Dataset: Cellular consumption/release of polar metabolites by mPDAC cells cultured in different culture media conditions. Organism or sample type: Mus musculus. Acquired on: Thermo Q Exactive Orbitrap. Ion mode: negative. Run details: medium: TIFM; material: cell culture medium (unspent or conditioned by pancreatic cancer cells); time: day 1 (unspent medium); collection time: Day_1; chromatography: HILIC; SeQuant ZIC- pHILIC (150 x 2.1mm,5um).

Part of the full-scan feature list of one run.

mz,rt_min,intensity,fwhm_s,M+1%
322.047,11.29,1.1e5,14,-
200.945,11.29,7.3e4,24,-
178.942,11.29,4.7e4,10,-
423.972,11.29,4.6e4,10,-
496.866,11.29,3.0e4,5,-
134.944,11.29,2.1e4,8,-
334.882,11.31,2.6e5,31,-
118.952,11.31,2.0e5,18,-
510.863,11.31,1.5e5,16,-
414.849,11.31,1.2e5,11,-
136.025,11.31,1.1e5,5,-
158.927,11.31,6.7e4,7,-
244.966,11.31,4.2e4,57,-
96.964,11.31,4.0e4,16,-
137.942,11.31,3.4e4,7,-
212.891,11.31,2.9e4,11,-
96.974,11.33,2.4e5,10,-
328.971,11.33,1.7e5,10,-
136.963,11.33,1.1e5,25,-
140.978,11.33,9.8e4,17,-
684.838,11.33,3.5e4,6,-
128.998,11.33,2.8e4,16,-
469.739,11.33,2.5e4,10,-
271.341,11.33,2.5e4,8,-
144.137,11.33,2.3e4,7,-
902.777,11.33,2.0e4,6,-
608.841,11.35,1.4e5,12,-
706.820,11.35,6.4e4,10,-
266.970,11.35,5.2e4,22,-
392.908,11.35,4.6e4,10,-
104.004,11.35,4.5e4,16,-
534.809,11.35,4.5e4,20,-
89.206,11.35,3.0e4,13,-
198.920,11.35,2.6e4,12,-
168.992,11.37,1.3e5,19,-
352.916,11.37,6.5e4,19,-
159.479,11.37,5.6e4,8,-
159.422,11.37,4.4e4,24,-
261.029,11.37,4.2e4,18,-
572.793,11.37,2.7e4,13,-
132.974,11.39,1.1e5,13,-
159.425,11.39,4.9e4,16,-
326.063,11.39,4.8e4,11,-
278.923,11.39,4.4e4,47,-
97.521,11.39,3.7e4,22,-
197.527,11.39,3.4e4,17,-
85.195,11.39,2.4e4,7,-
412.886,11.41,2.2e5,19,-
96.010,11.41,1.0e5,92,-
454.980,11.41,1.0e5,19,-
271.051,11.41,7.7e4,13,-
553.708,11.41,6.5e4,8,-
630.823,11.41,5.9e4,10,-
184.704,11.41,5.0e4,17,-
250.853,11.41,4.5e4,16,-
162.540,11.41,3.8e4,10,-
107.594,11.41,3.7e4,16,-
436.951,11.41,3.6e4,22,-
119.313,11.41,3.4e4,17,-
81.552,11.41,3.4e4,14,-
205.875,11.41,3.3e4,11,-
312.355,11.41,3.2e4,6,-
586.767,11.41,3.2e4,20,-
74.531,11.41,3.1e4,11,-
74.225,11.41,3.0e4,16,-
85.251,11.41,2.8e4,22,-
82.637,11.41,2.8e4,18,-
455.240,11.41,2.4e4,13,-
137.023,11.43,1.6e5,13,-
87.010,11.43,1.4e5,5,-
334.966,11.43,7.1e4,8,-
632.788,11.43,6.3e4,13,-
350.361,11.43,5.5e4,14,-
662.408,11.43,5.4e4,19,-
294.402,11.43,5.1e4,17,-
283.051,11.43,5.0e4,5,-
340.998,11.43,4.9e4,16,-
128.692,11.43,4.7e4,12,-
115.603,11.43,4.5e4,7,-
221.009,11.43,4.2e4,17,-
261.037,11.43,4.1e4,10,-
245.160,11.43,4.0e4,22,-
168.752,11.43,3.9e4,19,-
91.031,11.43,3.8e4,24,-
395.755,11.43,3.7e4,14,-
287.177,11.43,3.5e4,17,-
105.986,11.43,3.2e4,10,-
102.876,11.43,3.2e4,11,-
85.203,11.43,3.1e4,18,-
78.766,11.43,3.1e4,14,-
88.772,11.43,3.1e4,11,-
119.947,11.43,2.9e4,17,-
74.844,11.43,2.8e4,22,-
74.210,11.43,2.8e4,8,-
117.436,11.43,2.8e4,11,-
74.219,11.43,2.8e4,20,-
71.795,11.43,2.8e4,8,-
97.989,11.43,2.6e4,10,-
87.046,11.43,2.6e4,20,-
238.979,11.45,1.5e5,12,-
137.024,11.45,1.4e5,11,-
72.994,11.45,1.2e5,16,-
159.482,11.45,1.2e5,18,-
159.486,11.45,1.2e5,8,-
278.041,11.45,9.0e4,7,-
137.036,11.45,9.0e4,10,-
159.542,11.45,7.9e4,14,-
753.674,11.45,7.7e4,10,-
159.012,11.45,7.2e4,14,-
662.395,11.45,6.1e4,14,-
523.378,11.45,5.6e4,16,-
586.757,11.45,5.3e4,12,-
384.521,11.45,4.8e4,16,-
237.983,11.45,4.7e4,11,-
256.744,11.45,4.4e4,14,-
638.234,11.45,4.4e4,16,-
192.244,11.45,4.3e4,14,-
224.234,11.45,4.2e4,7,-
250.850,11.45,4.1e4,19,-
99.418,11.45,4.0e4,16,-
264.922,11.45,3.8e4,13,-
123.869,11.45,3.8e4,5,-
221.006,11.45,3.5e4,16,-
109.795,11.45,3.4e4,18,-
88.799,11.45,3.2e4,13,-
87.592,11.45,2.8e4,18,-
80.141,11.45,2.4e4,19,-
133.032,11.47,2.3e5,14,-
267.038,11.47,1.8e5,11,-
137.034,11.47,1.6e5,8,-
423.944,11.47,1.1e5,7,-
308.994,11.47,8.3e4,8,-
195.016,11.47,5.3e4,10,-
454.842,11.47,4.5e4,17,-
401.033,11.47,4.5e4,11,-
165.602,11.47,4.3e4,12,-
173.091,11.47,4.0e4,13,-
92.471,11.47,4.0e4,16,-
98.814,11.47,3.5e4,8,-
227.529,11.47,3.1e4,22,-
94.774,11.47,3.0e4,23,-
72.690,11.47,2.7e4,16,-
93.443,11.47,2.5e4,11,-
79.105,11.47,2.3e4,14,-
133.023,11.49,2.4e5,13,-
434.867,11.49,6.9e4,11,-
117.009,11.49,4.8e4,11,-
188.418,11.49,4.8e4,16,-
360.119,11.49,4.3e4,8,-
458.856,11.49,4.0e4,17,-
232.614,11.49,3.8e4,16,-
363.037,11.49,3.6e4,22,-
158.589,11.49,3.5e4,17,-
211.733,11.49,3.2e4,20,-
90.031,11.49,2.9e4,20,-
133.029,11.51,2.3e5,6,-
133.035,11.51,9.2e4,10,-
108.137,11.51,3.5e4,17,-
237.872,11.51,2.6e4,13,-
86.022,11.51,2.2e4,6,-
90.020,11.51,2.0e4,12,-
76.971,11.53,9.8e4,18,-
315.960,11.53,7.5e4,14,-
285.021,11.53,6.7e4,11,-
325.080,11.53,6.0e4,8,-
299.018,11.53,5.5e4,11,-
865.168,11.53,4.9e4,6,-
340.971,11.53,4.1e4,8,-
276.963,11.53,3.8e4,10,-
464.189,11.53,3.4e4,6,-
91.041,11.53,3.3e4,24,-
201.978,11.53,3.3e4,8,-
205.054,11.53,3.2e4,13,-
456.850,11.53,3.2e4,12,-
263.040,11.53,2.6e4,8,-
352.893,11.55,1.9e5,22,-
314.908,11.55,1.5e5,30,-
320.070,11.55,1.1e5,10,-
159.484,11.55,7.1e4,8,-
396.995,11.55,4.6e4,10,-
312.985,11.55,3.8e4,8,-
124.041,11.55,3.6e4,11,-
532.844,11.55,3.5e4,22,-
197.897,11.55,2.7e4,21,-
201.040,11.55,2.6e4,11,-
308.971,11.57,2.3e5,19,-
289.035,11.57,1.5e5,12,-
96.978,11.57,1.5e5,14,-
296.059,11.57,6.0e4,14,-
183.056,11.57,5.9e4,13,-
412.860,11.57,3.8e4,12,-
418.977,11.57,3.3e4,10,-
334.988,11.57,3.1e4,8,-
272.949,11.59,1.8e5,20,-
76.971,11.59,1.2e5,7,-
394.849,11.59,9.9e4,14,-
336.890,11.59,6.3e4,19,-
387.013,11.59,5.6e4,12,-
166.995,11.59,3.7e4,10,-
394.037,11.59,2.5e4,8,-
